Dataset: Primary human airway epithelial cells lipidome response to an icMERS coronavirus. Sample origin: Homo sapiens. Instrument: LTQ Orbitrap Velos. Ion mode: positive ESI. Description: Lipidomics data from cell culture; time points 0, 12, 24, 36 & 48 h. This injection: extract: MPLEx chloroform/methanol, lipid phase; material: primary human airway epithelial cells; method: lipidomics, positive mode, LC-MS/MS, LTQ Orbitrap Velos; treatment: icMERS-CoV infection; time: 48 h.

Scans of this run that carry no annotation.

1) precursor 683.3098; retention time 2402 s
m/z 309.3693[2.5] 341.0852[1.6] 355.1584[1.8] 429.2129[6.1] 447.4102[2.2] 498.4862[1.1] 547.6323[1.1] 552.6707[1.8] 563.6440[2.0] 585.6833[2.3] 598.5071[1.3] 609.6379[1.0] 623.5103[2.6] 625.5883[2.9] 626.5698[1.0] 647.1991[1.4] 648.5276[1.2] 664.7437[6.0] 665.6079[14.8] 666.3488[100.0] 667.2368[2.0]

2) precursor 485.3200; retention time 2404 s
m/z 373.1902[12.3] 429.2526[100.0] 485.3148[15.9]

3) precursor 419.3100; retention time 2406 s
m/z 85.1151[19.6] 127.0620[94.8] 149.0728[8.6] 167.0443[15.2] 193.1673[7.0] 220.2054[5.3] 221.1712[25.3] 274.0170[7.3] 275.1109[100.0] 279.2148[14.0] 293.1841[98.0] 294.0368[5.7] 297.1195[63.6] 321.3922[7.3] 359.2747[11.7] 361.4293[19.4] 363.2557[22.7] 373.3475[7.8] 377.3091[8.0] 383.3842[21.5] 401.3397[92.6] 402.3045[15.3]

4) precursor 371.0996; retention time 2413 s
m/z 129.0103[2.9] 146.9772[3.9] 203.1035[2.0] 241.2220[3.7] 251.2015[1.1] 259.1764[13.7] 311.3406[1.3] 314.3196[3.9] 315.2145[3.4] 325.3691[2.5] 341.3933[1.1] 352.3798[11.4] 353.3475[13.0] 355.0448[100.0] 355.9456[1.8]

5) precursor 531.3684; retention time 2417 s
m/z 279.2573[5.7] 336.2575[5.4] 339.2632[6.5] 355.3051[5.6] 414.4128[5.3] 427.3113[5.7] 444.2358[5.9] 446.4658[8.3] 471.3285[13.3] 473.3817[14.4] 474.4857[6.6] 475.3621[27.7] 485.4076[7.4] 486.5194[10.2] 487.4277[10.7] 489.2532[7.8] 495.4332[5.4] 496.3139[7.6] 499.5086[7.5] 513.3042[100.0] 514.3657[14.7] 515.4247[5.3]

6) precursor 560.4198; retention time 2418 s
m/z 355.4343[7.7] 378.3163[7.8] 429.3808[8.1] 442.3489[21.7] 473.4091[28.2] 475.2332[20.9] 485.3411[9.7] 487.4646[8.3] 497.0449[10.1] 498.4534[12.0] 500.5479[23.8] 502.5261[21.6] 503.5560[10.0] 504.5193[11.1] 514.5721[12.7] 515.5445[9.7] 516.4001[11.9] 524.5417[16.2] 525.4362[9.0] 541.6455[35.3] 542.4717[100.0] 543.4865[77.7]

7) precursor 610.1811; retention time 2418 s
m/z 146.9810[2.5] 147.0648[1.2] 149.0441[16.0] 167.0545[5.0] 221.0830[24.3] 225.0414[2.1] 239.0936[15.8] 266.9973[3.7] 281.0497[13.5] 285.0081[25.0] 299.0602[19.9] 326.9635[1.0] 339.0381[1.0] 344.9745[4.8] 355.0681[100.0] 373.0774[1.8] 400.9826[10.8] 415.0340[10.2] 418.9931[7.1] 486.4253[9.7] 489.0539[1.9]

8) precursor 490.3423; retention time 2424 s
m/z 93.0573[60.1] 120.0508[73.0] 149.8992[62.1] 277.7313[60.6] 371.1602[100.0] 399.1360[57.0]

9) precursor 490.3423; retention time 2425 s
m/z 283.2051[5.6] 368.2341[4.8] 371.3806[5.9] 378.3839[5.8] 387.3640[5.7] 401.1572[5.9] 405.2923[9.1] 409.1574[5.1] 415.4420[5.5] 429.7362[5.0] 430.3740[13.6] 431.2570[7.8] 432.1435[10.6] 434.3069[17.5] 439.0924[4.5] 444.7211[7.8] 454.4362[15.2] 455.3064[27.2] 458.3504[4.7] 471.7325[9.1] 472.4736[100.0] 473.3232[76.4]

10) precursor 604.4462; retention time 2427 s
m/z 132.1130[51.2] 266.3170[23.9] 321.3908[20.9] 322.3565[10.1] 341.3740[14.2] 401.3216[19.6] 473.3750[7.5] 474.4452[10.2] 492.3959[16.6] 516.4655[8.8] 520.5342[7.9] 530.4796[12.2] 544.7706[12.5] 546.3387[10.3] 558.5658[7.4] 561.2655[7.8] 568.7596[13.1] 569.5273[15.7] 572.5284[12.8] 585.8420[17.3] 586.6322[100.0] 587.5927[51.8]

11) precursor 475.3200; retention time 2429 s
m/z 361.2837[1.2] 362.2848[5.4] 363.2925[7.2] 417.4634[5.4] 418.3805[43.8] 419.3552[100.0] 420.1498[2.6] 457.4421[2.1]

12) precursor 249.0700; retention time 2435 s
m/z 118.1033[32.3] 132.0715[100.0] 135.1169[1.1] 161.1176[2.9] 165.1521[1.9] 176.1204[1.2] 187.2076[1.3] 189.1565[2.5] 193.1723[1.7] 205.0338[1.4] 207.1603[2.0] 213.1538[1.3] 221.1894[1.4] 231.1407[16.1]

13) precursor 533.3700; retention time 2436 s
m/z 232.1413[5.1] 325.1578[6.7] 335.3160[5.2] 403.2715[4.7] 407.4234[4.7] 413.3100[5.1] 429.3824[4.4] 431.4547[7.8] 457.4659[5.6] 459.4835[5.4] 473.4674[73.6] 474.3951[100.0] 475.4319[17.5] 477.3931[8.2] 497.5870[7.6] 498.5014[9.0] 501.5230[5.4] 515.4697[98.2] 516.3864[31.0] 517.5845[8.3] 524.7606[10.4] 525.4651[5.2]

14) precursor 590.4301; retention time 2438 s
m/z 277.1267[5.6] 278.2102[5.8] 280.2212[60.7] 281.0333[2.1] 311.3238[23.6] 387.3697[3.4] 395.3033[12.9] 396.2920[8.3] 401.3318[3.2] 447.3978[2.4] 449.3568[2.9] 472.3690[4.1] 473.3859[2.3] 503.4339[2.6] 505.2615[2.7] 530.3582[5.1] 532.4971[5.5] 547.5300[2.1] 554.6216[3.2] 555.4815[3.7] 572.4561[42.0] 573.4477[100.0]

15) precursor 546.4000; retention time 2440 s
m/z 219.2331[3.0] 237.2935[3.1] 417.4134[3.9] 420.3601[5.1] 433.4554[2.6] 434.3010[4.6] 459.3805[5.2] 469.4965[3.3] 473.3900[56.0] 476.4468[3.3] 486.4715[5.7] 487.3248[2.7] 488.5726[7.4] 489.4171[3.7] 490.4138[23.6] 502.4872[4.6] 510.5853[5.7] 511.4636[9.7] 527.5883[6.3] 528.5073[50.0] 529.4883[100.0] 538.0745[3.5]

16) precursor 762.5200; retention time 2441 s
m/z 184.0076[36.4] 184.9820[8.6] 186.0873[4.2] 281.0388[2.6] 283.0182[3.5] 407.2754[4.9] 409.1505[2.9] 431.1304[2.6] 435.2903[5.5] 461.3528[2.6] 463.3450[2.9] 480.4631[3.1] 505.0819[2.8] 506.1454[3.0] 507.1998[2.5] 577.5621[100.0] 578.2326[3.3] 642.3938[2.6] 702.4326[4.2] 744.5842[19.3] 745.5959[5.3] 762.5116[19.0]

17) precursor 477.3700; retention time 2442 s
m/z 255.2925[3.4] 363.3294[3.2] 365.3477[5.3] 369.9739[3.5] 375.3622[4.6] 387.3296[8.7] 388.4032[12.5] 389.3346[4.3] 397.2409[3.1] 403.3736[5.9] 415.3215[3.4] 417.3555[9.4] 418.3804[6.9] 419.4034[19.4] 420.3569[35.2] 421.2993[77.2] 431.3778[7.1] 435.4196[4.7] 441.4047[8.8] 459.3802[100.0] 460.2922[45.3] 469.1781[3.2]

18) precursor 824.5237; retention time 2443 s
m/z 184.0724[11.9] 208.0506[8.4] 428.4690[7.2] 488.4286[5.7] 542.4594[6.9] 632.4566[6.8] 639.6172[22.8] 641.7035[14.4] 683.6449[10.7] 692.5438[8.9] 737.7394[14.3] 739.4844[15.5] 761.5992[8.7] 764.6709[14.1] 765.6643[100.0] 766.6448[20.7] 767.4274[5.3] 780.3513[5.4] 781.7947[10.3] 788.4601[7.2] 806.6940[29.2] 807.7321[20.4]

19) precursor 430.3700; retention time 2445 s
m/z 209.0284[11.0] 210.9669[7.9] 303.3017[5.1] 304.2534[5.2] 311.3664[41.2] 319.0425[49.1] 320.0657[10.4] 320.9752[99.8] 321.6869[4.3] 339.3027[7.7] 340.4155[5.8] 341.0890[38.5] 342.0600[100.0] 343.0444[29.3] 344.2720[3.7] 360.2168[5.7] 372.3633[8.7] 385.3108[4.3] 395.2739[8.9] 400.4646[6.4] 412.3669[37.2] 413.3112[49.4]

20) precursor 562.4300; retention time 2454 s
m/z 362.2727[8.2] 363.1933[15.3] 389.1428[13.7] 440.4662[8.7] 473.4548[14.9] 474.4089[9.0] 475.4412[33.7] 476.5370[10.8] 501.5266[12.8] 502.4541[16.3] 504.4956[23.5] 506.4102[9.4] 516.4302[9.4] 517.6204[12.4] 518.7853[8.6] 526.5557[18.2] 527.4846[9.3] 530.3396[14.7] 532.4343[9.0] 543.7449[16.7] 544.6118[100.0] 545.3909[56.0]

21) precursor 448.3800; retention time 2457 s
m/z 105.0593[7.8] 133.0807[1.8] 146.0698[3.8] 164.0682[100.0] 195.0419[4.7] 196.0568[2.9] 310.2827[9.0] 311.2326[1.0] 328.3300[32.8] 342.4095[1.9] 430.4163[26.0] 431.4267[6.6] 432.2186[4.8]

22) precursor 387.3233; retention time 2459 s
m/z 173.1293[8.4] 191.1347[2.2] 201.1038[100.0] 201.9251[2.3] 219.1810[7.1] 247.2446[2.3] 255.2175[2.2] 267.3027[5.4] 275.3373[3.2] 298.3157[2.0] 305.2690[2.1] 313.2188[3.5] 325.3874[3.2] 326.3349[3.5] 327.2140[2.4] 329.2211[4.8] 331.1414[11.9] 341.2867[2.3] 351.3107[3.9] 368.3923[5.5] 369.2825[36.2] 370.3242[48.5]

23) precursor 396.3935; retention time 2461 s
m/z 99.1156[2.6] 140.0091[2.5] 234.2088[2.7] 249.2120[2.4] 265.2077[3.0] 267.0326[6.6] 281.3082[2.7] 285.3389[3.9] 319.3022[7.2] 323.1877[3.4] 335.2413[4.9] 336.3343[4.6] 337.4068[7.5] 340.3025[4.8] 350.4340[17.2] 351.4251[8.1] 352.2895[3.8] 354.3571[6.7] 361.3630[7.9] 364.3717[3.7] 378.3754[100.0] 379.3301[26.3]

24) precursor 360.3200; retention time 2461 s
m/z 96.8622[0.5] 97.9887[0.5] 127.9585[0.5] 163.9425[0.6] 197.1842[0.6] 212.2209[0.6] 249.0663[1.9] 305.1286[14.5] 360.3216[100.0]

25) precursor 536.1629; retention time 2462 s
m/z 91.0537[1.1] 105.0694[1.5] 117.0693[2.3] 147.0649[4.6] 149.0440[64.4] 167.0544[18.9] 221.0828[11.5] 223.0622[9.5] 225.0415[8.3] 239.0934[7.4] 281.0495[62.7] 283.0284[1.7] 285.0077[1.4] 299.0600[100.0] 326.9639[7.6] 341.0156[7.4] 344.9743[32.3] 355.0686[3.0] 359.0264[14.2] 415.0342[19.4]

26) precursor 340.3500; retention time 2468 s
m/z 97.1228[2.2] 111.1502[2.7] 149.1303[2.1] 150.1759[2.1] 171.2048[2.1] 185.1730[2.9] 199.2146[2.8] 213.1958[3.2] 214.2421[1.8] 227.2564[3.7] 228.2632[2.0] 241.2711[4.7] 242.2272[2.7] 256.2954[2.4] 269.2936[4.6] 270.3268[2.6] 303.3618[5.9] 304.3481[38.2] 305.3428[48.9] 322.3650[73.4] 323.3492[100.0] 324.2055[2.5]

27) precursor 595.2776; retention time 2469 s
m/z 239.2159[25.1] 322.1198[24.6] 507.4789[1.1] 534.4390[1.0] 535.4569[3.5] 537.5522[1.9] 576.9146[8.6] 578.1823[100.0] 579.0794[1.3]

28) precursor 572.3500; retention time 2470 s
m/z 235.0180[4.5] 243.1692[4.3] 286.3153[4.8] 311.3694[9.7] 361.3177[11.3] 441.4142[9.7] 473.5409[9.2] 474.4578[5.6] 487.2103[13.0] 498.5211[5.7] 512.5820[11.4] 514.3967[90.5] 515.2900[6.1] 516.5152[17.5] 536.6185[8.8] 537.4355[14.8] 553.7667[26.8] 554.5286[57.0] 555.3817[100.0] 560.1284[4.7] 563.2614[13.0] 564.2433[4.2]

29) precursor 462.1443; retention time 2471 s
m/z 206.2544[1.5] 207.2174[2.2] 255.1173[1.5] 267.2472[2.4] 383.2711[5.5] 384.2240[3.3] 402.4174[3.6] 404.4215[1.9] 405.3346[2.5] 406.3275[3.8] 415.4078[1.0] 426.4536[1.9] 427.4163[1.6] 429.2950[1.2] 443.4826[7.0] 445.1472[100.0] 453.1291[1.6] 453.9744[1.5]

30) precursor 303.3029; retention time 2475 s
m/z 95.0756[25.6] 107.0581[13.6] 109.0964[21.6] 121.0999[52.7] 123.0816[20.5] 135.0776[92.7] 137.1084[18.2] 149.1225[100.0] 151.1622[10.8] 163.1370[64.5] 177.1173[49.1] 191.1651[42.7] 193.2057[16.9] 205.2563[39.1] 207.1767[28.6] 219.2104[37.7] 221.1979[19.2] 233.2741[45.3] 247.2420[49.5] 261.2518[23.5] 285.3005[11.7] 303.3067[57.2]

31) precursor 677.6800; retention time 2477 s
m/z 184.1677[7.7] 185.1888[1.3] 321.3780[2.4] 338.3205[49.2] 339.3817[100.0] 340.3716[46.4] 341.0901[1.9] 547.3892[1.9] 550.6543[1.5] 592.8556[1.3] 601.6476[1.5] 603.5958[1.4] 617.6823[3.0] 619.5545[3.2] 620.5505[1.2] 621.5909[2.0] 622.5325[2.1] 646.6203[1.2] 655.3576[1.4] 659.5613[15.0] 660.5667[4.4] 661.6693[10.6]

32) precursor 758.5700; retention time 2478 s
m/z 184.0731[100.0] 184.9852[2.8] 221.1538[2.6] 265.1517[1.5] 281.0667[41.7] 282.0690[5.2] 299.0355[3.7] 341.1284[6.6] 355.0728[9.0] 415.1498[2.4] 429.2309[21.8] 430.1526[4.3] 476.5583[2.7] 502.4051[1.9] 503.1908[40.1] 504.2084[8.1] 617.6970[4.6] 673.5554[1.9] 699.5513[7.2] 700.6531[3.5] 740.6869[12.4] 741.8322[3.5]

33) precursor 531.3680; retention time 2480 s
m/z 195.2434[6.5] 325.2956[10.7] 336.2414[18.3] 347.2531[6.9] 385.3775[11.7] 399.2796[6.5] 401.1746[5.4] 413.3551[9.7] 444.1756[5.3] 445.4178[6.9] 455.3069[8.4] 459.4737[5.6] 471.2386[11.2] 473.3612[12.5] 475.3539[66.9] 487.3645[10.3] 495.5719[10.5] 496.3519[11.6] 499.4530[13.7] 501.1664[4.6] 513.3371[100.0] 514.4442[35.9]

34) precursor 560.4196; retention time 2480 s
m/z 276.3079[7.4] 360.3409[7.3] 381.3125[7.0] 473.3834[32.4] 475.3072[10.9] 483.4738[9.6] 484.2274[9.1] 497.4642[7.2] 499.3913[60.9] 500.4027[23.0] 501.4823[10.1] 502.4005[69.3] 503.4302[7.3] 504.5135[7.1] 513.7026[7.4] 514.6931[8.0] 517.4477[59.1] 524.4977[11.3] 525.3795[18.6] 541.5264[30.2] 542.4781[100.0] 543.3953[87.0]

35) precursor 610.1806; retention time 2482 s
m/z 147.0647[3.4] 149.0440[48.7] 167.0544[14.6] 184.0724[2.2] 221.0829[54.2] 225.0415[10.2] 239.0933[33.6] 255.1938[3.8] 266.9976[13.2] 268.9765[3.7] 281.0495[29.9] 285.0080[100.0] 299.0600[53.8] 311.2923[6.7] 326.9638[4.2] 339.0367[3.4] 344.9742[16.4] 355.0678[85.1] 359.0273[3.2] 400.9825[27.1] 415.0344[8.1] 418.9928[18.7]

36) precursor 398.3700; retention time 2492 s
m/z 109.1264[3.4] 128.0620[4.9] 167.1366[1.8] 199.1939[2.5] 267.2977[4.0] 298.1673[3.9] 299.1663[42.2] 300.1473[2.1] 309.3524[15.1] 321.2734[3.0] 323.1281[3.0] 328.2919[1.7] 338.3889[51.5] 339.0797[1.5] 352.4174[36.3] 353.2255[2.2] 356.3079[1.9] 363.3901[1.9] 365.4345[1.5] 370.4258[3.7] 380.4030[100.0] 381.3523[42.1]

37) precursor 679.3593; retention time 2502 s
m/z 100.1304[4.9] 121.0635[6.5] 133.0849[10.6] 173.2230[5.4] 176.8322[6.2] 184.0721[100.0] 185.0766[9.4] 194.0428[5.1] 224.1980[5.3] 291.2281[6.8] 323.2509[6.5] 327.9633[5.0] 379.0649[5.1] 479.0110[5.7] 659.8892[6.3] 679.3546[27.9]

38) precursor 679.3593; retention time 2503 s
m/z 184.1689[17.7] 341.1283[4.9] 343.2924[3.7] 379.3075[6.9] 411.4545[3.2] 437.3979[3.4] 493.3800[3.8] 535.4975[3.4] 549.3347[7.2] 574.4767[3.3] 575.4861[4.7] 603.4905[3.3] 618.8040[7.1] 619.6895[13.3] 620.5817[4.1] 621.5526[7.3] 623.4213[7.6] 635.6110[8.3] 643.5836[5.5] 660.9418[20.3] 661.6693[100.0] 662.5460[68.0]

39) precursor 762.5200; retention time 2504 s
m/z 184.0652[78.8] 185.1528[9.5] 186.0568[4.0] 282.1641[2.4] 283.1689[1.5] 379.4136[1.5] 425.2605[2.3] 431.2683[2.6] 433.1519[3.1] 505.1566[2.6] 507.1526[2.4] 522.5127[2.1] 577.6036[100.0] 578.3969[3.0] 579.5059[1.8] 642.6478[3.5] 677.4761[1.7] 702.8708[3.9] 744.6162[18.2] 745.6747[5.3] 749.1199[1.5] 753.7377[2.7]

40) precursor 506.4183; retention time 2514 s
m/z 207.1330[6.2] 208.1197[6.0] 235.0040[5.4] 254.2802[7.0] 282.1591[5.6] 311.3321[68.8] 365.3401[7.4] 417.8860[6.7] 419.3323[5.7] 421.1774[5.2] 446.3918[13.9] 447.4190[5.9] 455.3803[5.6] 460.4573[7.8] 462.5070[6.5] 470.5168[6.6] 471.2766[9.4] 474.3806[6.4] 487.5215[8.8] 488.5484[100.0] 489.5086[91.8] 497.6530[14.2]

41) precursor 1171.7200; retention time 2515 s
m/z 697.2547[22.3] 699.4333[18.4] 769.0212[19.7] 786.7916[40.6] 834.6360[25.0] 879.8859[20.2] 880.7639[19.5] 887.3992[23.7] 889.6936[35.7] 897.7740[32.0] 908.2649[20.6] 943.6323[51.8] 964.1653[20.5] 999.6240[19.0] 1046.7976[22.8] 1051.9709[25.9] 1081.3234[21.5] 1084.0347[18.6] 1084.8990[69.8] 1086.6071[22.2] 1111.3209[22.2] 1153.9325[100.0]

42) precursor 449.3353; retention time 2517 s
m/z 123.1081[4.7] 140.1113[4.2] 164.1882[6.4] 255.1898[5.7] 267.2502[4.0] 277.2115[4.0] 279.2784[3.6] 329.2479[3.8] 349.2482[5.1] 354.3376[5.3] 375.2786[4.7] 391.4029[7.3] 393.3309[11.3] 403.4305[8.8] 404.3162[4.5] 407.3207[3.9] 413.4981[15.6] 417.3849[4.5] 421.4476[6.0] 431.3496[100.0] 432.3169[19.0] 433.2133[22.0]

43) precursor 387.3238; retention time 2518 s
m/z 149.0399[2.5] 173.0616[8.2] 201.0798[100.0] 201.9431[3.2] 215.1902[1.3] 219.1866[9.0] 255.1375[3.0] 261.0369[1.6] 267.2160[3.3] 275.2552[1.3] 289.1178[1.8] 313.0352[2.7] 325.1672[1.7] 326.3785[1.4] 327.2867[2.7] 329.2897[1.9] 331.1966[5.6] 345.2977[1.9] 351.3386[2.7] 352.3438[10.1] 369.2824[21.7] 370.3301[43.1]

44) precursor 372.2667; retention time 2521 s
m/z 129.1573[1.1] 255.2289[1.4] 259.3067[1.7] 260.1927[4.9] 283.3120[11.1] 296.2644[1.6] 312.3005[1.5] 316.3124[1.5] 327.3341[1.3] 337.3424[2.2] 340.7625[1.2] 354.3440[8.9] 355.2429[12.9] 356.1286[100.0]

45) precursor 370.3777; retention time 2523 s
m/z 114.9767[3.8] 118.0515[3.7] 148.0374[3.3] 201.9452[8.0] 227.0581[3.7] 268.2337[4.5] 282.0784[12.2] 284.3180[3.6] 291.2699[3.3] 296.3320[6.4] 311.3537[7.1] 312.1538[6.5] 314.3121[14.4] 315.2802[3.7] 324.2734[13.3] 325.3137[22.1] 328.2289[11.0] 334.2697[8.6] 335.3686[4.4] 352.2922[100.0] 353.2136[24.8] 355.0278[20.2]

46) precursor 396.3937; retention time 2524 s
m/z 123.0554[3.3] 223.1069[7.6] 242.2867[4.4] 298.2661[4.1] 309.2874[6.5] 310.3255[3.9] 312.3376[4.2] 321.2981[7.3] 322.3326[7.5] 323.3332[83.1] 324.3753[4.3] 336.3632[35.5] 337.3113[7.9] 338.3860[11.0] 350.3899[8.5] 351.2849[6.3] 353.0815[4.9] 354.3456[54.1] 360.4179[6.3] 361.3185[3.3] 378.3479[100.0] 379.3141[36.6]

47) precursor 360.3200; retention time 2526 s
m/z 105.1143[7.3] 134.9159[7.0] 139.0579[6.0] 175.0838[7.7] 191.2036[4.6] 221.2733[4.0] 275.2119[6.3] 285.3152[5.5] 287.2853[4.4] 288.3046[14.1] 292.3373[6.5] 297.3616[4.1] 301.1442[4.9] 302.1441[9.5] 303.2477[5.8] 305.1542[50.0] 314.3830[19.5] 318.2262[5.5] 325.2679[19.3] 342.3566[100.0] 343.2417[80.4] 352.2351[4.8]

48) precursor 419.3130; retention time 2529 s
m/z 127.0317[52.6] 141.1747[1.3] 148.9746[4.1] 221.1742[1.3] 261.2466[2.7] 273.1035[2.1] 275.0686[100.0] 289.0718[3.3] 293.1640[28.1] 297.2483[2.2] 363.2791[1.7] 401.4239[3.3]

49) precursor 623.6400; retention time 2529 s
m/z 242.2179[1.1] 271.1703[1.2] 272.2342[1.7] 273.1785[1.2] 312.3205[100.0] 335.2308[1.1] 336.1768[2.1] 337.1365[1.8] 434.2635[1.2] 510.2614[3.2] 511.2289[6.6] 566.3126[4.9] 567.2893[19.3] 605.5437[1.5]

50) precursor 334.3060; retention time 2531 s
m/z 109.0629[7.7] 110.1084[9.1] 111.1269[20.0] 123.1306[9.1] 137.1463[9.1] 149.0846[6.7] 164.1441[6.1] 167.1685[5.0] 169.1857[13.4] 205.1997[6.6] 221.0833[4.8] 233.2858[6.3] 236.2950[5.5] 243.0926[10.0] 256.2674[6.8] 264.1953[5.8] 274.2534[14.7] 276.3070[10.5] 283.2890[9.1] 299.1062[20.8] 316.3306[100.0] 317.2285[68.9]

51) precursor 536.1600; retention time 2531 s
m/z 95.0850[3.2] 109.1006[2.1] 117.0693[5.4] 121.1003[1.7] 147.0647[3.6] 149.0440[55.5] 167.0545[16.3] 221.0830[10.0] 223.0622[10.0] 225.0417[5.4] 239.0933[6.4] 252.2672[5.1] 264.2671[17.6] 281.0496[61.2] 282.2776[4.6] 299.0601[100.0] 326.9633[6.5] 341.0157[7.9] 344.9743[26.2] 355.0677[2.6] 359.0264[14.8] 415.0342[32.9]

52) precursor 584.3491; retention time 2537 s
m/z 205.1804[4.1] 207.2292[6.0] 312.3251[6.1] 323.1117[16.6] 342.2280[2.9] 361.2847[11.2] 371.2034[24.1] 372.3430[3.4] 373.1838[30.5] 401.3162[7.5] 452.1759[3.1] 479.5280[3.8] 521.2717[3.3] 524.3879[3.6] 526.4828[5.5] 528.3898[4.5] 538.5329[5.3] 549.5757[3.9] 565.5762[14.7] 566.6259[54.5] 567.4217[100.0] 568.1930[7.6]

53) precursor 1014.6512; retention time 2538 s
m/z 391.0044[2.9] 510.7060[14.9] 528.6252[100.0] 594.6949[3.0] 680.3435[7.4] 690.7161[21.5] 708.3569[3.4] 728.7965[2.8] 787.6206[3.5] 834.5198[4.5] 852.7361[44.6] 869.6765[3.3] 884.6307[3.1] 926.8325[3.3] 927.4718[3.6] 929.5975[4.7] 930.8069[3.2] 940.6510[4.3] 958.0519[2.7] 971.8463[3.4] 996.8230[17.7] 997.9508[4.3]

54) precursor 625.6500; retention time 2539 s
m/z 293.2325[1.2] 312.3461[47.2] 313.3564[100.0] 314.3473[50.7] 315.1421[1.0] 323.2608[1.2] 429.3403[2.1] 430.3271[1.7] 431.3435[1.8] 477.4113[1.0] 527.2977[1.1] 551.5272[1.2] 565.4376[2.6] 566.4555[1.1] 567.4624[1.3] 569.3396[3.0] 581.4681[1.7] 607.4886[6.7] 608.5181[3.4]

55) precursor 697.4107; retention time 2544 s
m/z 340.1440[1.9] 461.3914[3.0] 512.6076[2.0] 513.5359[1.6] 521.2393[1.6] 569.4332[1.6] 577.6201[16.0] 598.5760[1.7] 599.6218[100.0] 600.3889[5.2] 612.3937[3.2] 623.5732[2.4] 637.5620[13.1] 638.5444[16.4] 639.4327[3.9] 655.3776[2.5] 662.6252[3.2] 668.3699[2.1] 678.6347[2.8] 679.5479[22.8] 680.4116[37.3] 681.3270[1.8]

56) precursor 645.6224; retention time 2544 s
m/z 105.9723[56.4] 109.1004[82.9] 110.0751[60.0] 117.0695[100.0] 133.0857[89.2] 138.1210[55.6] 150.9296[56.6] 186.8865[50.0] 196.0767[62.4] 227.0874[67.2] 265.3026[58.1] 267.9532[54.1] 274.9720[65.6] 306.3708[63.5] 516.1351[67.2] 589.2559[61.3]

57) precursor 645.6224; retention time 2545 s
m/z 334.2849[100.0] 335.2388[2.4] 347.1238[1.4] 389.1448[1.5] 459.3751[1.5] 460.4355[1.8] 523.4155[1.3] 525.2884[2.0] 547.4388[2.0] 551.4477[1.9] 557.5311[3.0] 571.4998[1.9] 585.3702[2.0] 587.4866[2.4] 598.6575[3.3] 601.6322[2.1] 609.3463[1.9] 610.5873[2.2] 613.6480[1.4] 615.6757[1.5] 627.4910[11.6] 628.5218[10.3]

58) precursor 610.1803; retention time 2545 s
m/z 149.0441[16.9] 167.0546[5.1] 221.0830[24.4] 225.0415[2.5] 239.0936[16.5] 266.9974[3.2] 281.0496[11.9] 285.0081[25.1] 299.0601[21.2] 311.2920[1.1] 326.9630[1.1] 344.9747[4.7] 355.0680[100.0] 359.0281[1.3] 373.0787[1.8] 400.9825[10.8] 415.0344[9.9] 418.9931[7.1] 489.0535[2.4]

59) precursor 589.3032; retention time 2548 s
m/z 382.3412[1.6] 383.1729[2.8] 393.2150[2.1] 394.2016[100.0] 395.2119[69.8] 396.1699[3.1] 419.3112[1.1] 475.5630[1.4] 529.4227[1.9] 531.4041[2.0] 570.6821[1.9] 571.4940[6.9] 572.5902[1.4]

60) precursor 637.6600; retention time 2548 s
m/z 115.8870[6.1] 117.0693[16.1] 127.9291[5.1] 162.0909[6.5] 163.0742[22.3] 183.1071[5.9] 204.0910[5.0] 262.7359[5.2] 525.1762[30.7] 532.7930[5.6] 549.0253[6.2] 550.5562[6.7] 581.2389[100.0]
